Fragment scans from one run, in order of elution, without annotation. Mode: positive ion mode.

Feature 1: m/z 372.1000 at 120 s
> (101.0742, 16)
> (107.0546, 16)
> (135.0494, 17)
> (146.0620, 42)
> (147.0522, 29)
> (164.0672, 24)
> (164.0737, 23)
> (164.0797, 16)
> (166.0993, 13)
> (169.1351, 19)
> (176.0743, 71)
> (185.0996, 13)
> (187.0753, 14)
> (192.0667, 15)
> (195.0734, 16)
> (197.1404, 20)
> (206.0876, 14)
> (210.0760, 19)
> (210.0876, 17)
> (211.1597, 22)
> (222.0753, 25)
> (225.0867, 24)
> (226.0920, 15)
> (242.0824, 81)
> (243.0882, 18)
> (245.1041, 12)
> (257.1635, 27)
> (261.0676, 22)
> (288.0783, 30)
> (288.0912, 100)
> (289.0925, 22)
> (290.1031, 40)
> (300.0811, 27)
> (300.0936, 18)
> (308.1165, 30)
> (336.1136, 41)

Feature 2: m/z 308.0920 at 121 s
> (84.0489, 4)
> (85.0302, 3)
> (100.1129, 3)
> (112.0741, 4)
> (112.0797, 3)
> (120.0834, 4)
> (123.0573, 5)
> (127.0384, 3)
> (134.0706, 7)
> (134.0793, 3)
> (134.0974, 4)
> (138.0514, 4)
> (143.9784, 2)
> (151.0473, 16)
> (152.0278, 4)
> (152.0358, 11)
> (161.0650, 5)
> (161.0730, 3)
> (162.0520, 42)
> (180.0637, 100)
> (191.0768, 3)
> (199.1509, 3)
> (204.0841, 2)
> (208.0219, 4)
> (225.1252, 3)
> (230.0474, 3)
> (244.9500, 3)
> (247.1095, 12)
> (247.3000, 3)
> (250.1056, 3)
> (262.1105, 9)
> (263.1011, 92)
> (263.1126, 27)
> (264.1051, 10)
> (264.1323, 7)
> (291.0953, 14)

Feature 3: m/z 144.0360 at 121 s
> (56.0571, 12)
> (61.9329, 4)
> (77.0392, 11)
> (77.0437, 17)
> (80.0466, 5)
> (84.0410, 4)
> (84.0480, 29)
> (84.9411, 4)
> (84.9577, 4)
> (85.0462, 4)
> (86.0200, 5)
> (89.0417, 15)
> (91.0483, 4)
> (91.0552, 4)
> (94.9944, 4)
> (99.0281, 4)
> (102.0471, 5)
> (102.0546, 7)
> (103.0533, 8)
> (103.0606, 7)
> (104.0468, 4)
> (112.0212, 4)
> (112.0286, 12)
> (113.0283, 100)
> (113.0385, 25)
> (115.0528, 16)
> (117.0637, 13)
> (117.0783, 13)
> (118.0704, 14)
> (126.0377, 4)
> (127.0534, 4)
> (128.0456, 7)
> (128.0498, 18)

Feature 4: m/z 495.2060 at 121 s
> (70.0634, 24)
> (72.0782, 21)
> (130.0939, 32)
> (141.1100, 28)
> (158.0934, 55)
> (162.0654, 21)
> (167.0776, 36)
> (175.1153, 59)
> (175.1243, 100)
> (183.0621, 35)
> (186.0700, 21)
> (188.1475, 70)
> (197.9808, 22)
> (205.1031, 21)
> (217.0578, 22)
> (222.1086, 29)
> (232.0826, 21)
> (238.0770, 22)
> (239.0635, 20)
> (260.0728, 22)
> (261.0564, 22)
> (274.0115, 34)
> (297.0782, 36)
> (318.0612, 22)
> (321.1944, 21)
> (336.1738, 21)
> (340.1257, 48)
> (342.0821, 42)
> (345.1220, 26)
> (380.1204, 85)
> (393.1501, 35)
> (394.1755, 36)
> (396.2287, 22)
> (407.1678, 25)
> (418.1430, 20)
> (436.7000, 37)

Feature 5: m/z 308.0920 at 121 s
> (70.0624, 2)
> (81.0310, 2)
> (98.9782, 8)
> (102.9931, 3)
> (112.0748, 7)
> (117.0568, 3)
> (123.0532, 11)
> (124.9999, 2)
> (132.0823, 7)
> (134.0552, 8)
> (134.0668, 3)
> (135.0818, 2)
> (137.0166, 2)
> (140.0007, 2)
> (151.0480, 12)
> (152.0275, 3)
> (162.0539, 26)
> (165.1049, 2)
> (180.0635, 88)
> (180.0769, 15)
> (181.0660, 8)
> (184.0926, 2)
> (192.1117, 4)
> (206.1372, 3)
> (220.1068, 2)
> (245.0935, 3)
> (246.1131, 4)
> (247.1135, 9)
> (249.1105, 2)
> (263.1022, 100)
> (264.1042, 7)
> (265.1118, 2)
> (273.2230, 2)
> (291.0814, 3)
> (291.1020, 8)

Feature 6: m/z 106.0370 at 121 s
> (50.0160, 12)
> (67.0455, 17)
> (76.0322, 10)
> (77.0375, 41)
> (77.0423, 62)
> (78.0356, 100)
> (79.0403, 38)
> (79.0470, 11)
> (79.0541, 48)
> (79.0589, 26)
> (80.0479, 10)
> (80.0542, 28)
> (81.0660, 13)
> (89.0390, 28)
> (91.0405, 10)
> (92.0508, 32)
> (92.0571, 29)

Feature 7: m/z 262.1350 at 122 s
> (83.0871, 3)
> (84.0461, 2)
> (96.0452, 12)
> (97.0289, 23)
> (112.1139, 5)
> (115.0397, 7)
> (126.0554, 2)
> (127.0391, 7)
> (144.0661, 23)
> (162.0774, 9)
> (226.1432, 11)
> (244.1545, 100)
> (245.1571, 8)
> (245.1664, 3)

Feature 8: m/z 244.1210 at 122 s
> (53.0379, 4)
> (55.0536, 11)
> (55.0569, 4)
> (69.0348, 7)
> (70.0645, 8)
> (81.0348, 5)
> (83.0468, 4)
> (83.0859, 12)
> (85.0285, 7)
> (96.0458, 39)
> (96.0841, 4)
> (97.0287, 100)
> (97.0494, 4)
> (98.0566, 4)
> (98.0971, 4)
> (100.1134, 18)
> (101.1230, 7)
> (112.1130, 14)
> (114.0929, 14)
> (115.0347, 14)
> (115.0417, 22)
> (126.0522, 4)
> (126.0593, 3)
> (126.0704, 5)
> (127.0336, 7)
> (127.0429, 25)
> (140.0886, 4)
> (144.0666, 41)
> (145.0653, 6)
> (156.0603, 4)
> (162.0785, 16)
> (182.1353, 7)
> (226.1397, 10)
> (226.1500, 14)
> (227.1824, 4)
> (235.0839, 4)

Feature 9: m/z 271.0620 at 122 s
> (68.0500, 12)
> (84.0441, 100)
> (85.0528, 6)
> (96.0434, 3)
> (96.0489, 6)
> (111.0931, 2)
> (114.0563, 69)
> (114.0916, 2)
> (116.0563, 2)
> (127.0555, 2)
> (130.0524, 65)
> (130.0861, 2)
> (131.0495, 2)
> (131.0564, 5)
> (140.0684, 2)
> (142.0506, 8)
> (142.9958, 2)
> (166.0803, 3)
> (167.0440, 2)
> (197.0493, 2)
> (211.1127, 2)
> (212.0856, 2)
> (214.0560, 2)

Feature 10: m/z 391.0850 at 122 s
> (70.0678, 6)
> (85.0339, 5)
> (86.0949, 8)
> (123.0503, 4)
> (125.0614, 5)
> (127.0596, 4)
> (128.1066, 6)
> (137.0768, 4)
> (141.0046, 13)
> (157.1180, 8)
> (167.0443, 5)
> (167.0661, 3)
> (170.0260, 4)
> (173.0940, 4)
> (177.0845, 5)
> (196.0677, 4)
> (198.1351, 9)
> (200.1362, 6)
> (201.1244, 5)
> (213.0293, 5)
> (213.1007, 4)
> (223.0741, 5)
> (224.0587, 4)
> (226.1551, 4)
> (229.0597, 100)
> (230.0433, 8)
> (230.0598, 5)
> (230.0675, 5)
> (230.0987, 12)
> (232.0533, 4)
> (233.1345, 4)
> (268.0681, 5)
> (275.0585, 4)
> (364.0493, 4)
> (373.1654, 4)
> (373.2578, 5)

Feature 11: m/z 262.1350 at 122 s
> (83.0863, 4)
> (96.0452, 13)
> (97.0288, 21)
> (112.1132, 8)
> (115.0383, 6)
> (127.0391, 8)
> (144.0654, 21)
> (162.0771, 9)
> (226.1454, 12)
> (244.1542, 100)
> (245.1586, 9)

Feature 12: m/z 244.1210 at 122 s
> (55.0560, 9)
> (69.0358, 14)
> (69.0411, 5)
> (72.0418, 4)
> (72.0474, 4)
> (81.0335, 9)
> (81.0713, 4)
> (83.0864, 19)
> (83.0934, 4)
> (84.0486, 4)
> (85.0293, 6)
> (96.0462, 52)
> (96.0872, 8)
> (97.0296, 100)
> (100.1109, 15)
> (102.0584, 5)
> (108.0516, 6)
> (109.0322, 4)
> (111.0536, 5)
> (112.1136, 9)
> (113.1107, 6)
> (114.0861, 7)
> (114.0914, 11)
> (115.0416, 26)
> (116.0803, 5)
> (121.1092, 4)
> (126.0545, 11)
> (127.0360, 7)
> (127.0426, 17)
> (131.1132, 5)
> (144.0673, 57)
> (145.0483, 4)
> (145.0541, 5)
> (162.0739, 11)
> (162.0814, 5)
> (226.1451, 18)

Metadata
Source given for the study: cover crops
Preparation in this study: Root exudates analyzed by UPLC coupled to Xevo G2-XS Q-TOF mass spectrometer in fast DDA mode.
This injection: material: root exudate
Study: CoverCrop RootExudates LCMS/MS DDA
Tags: cover crops
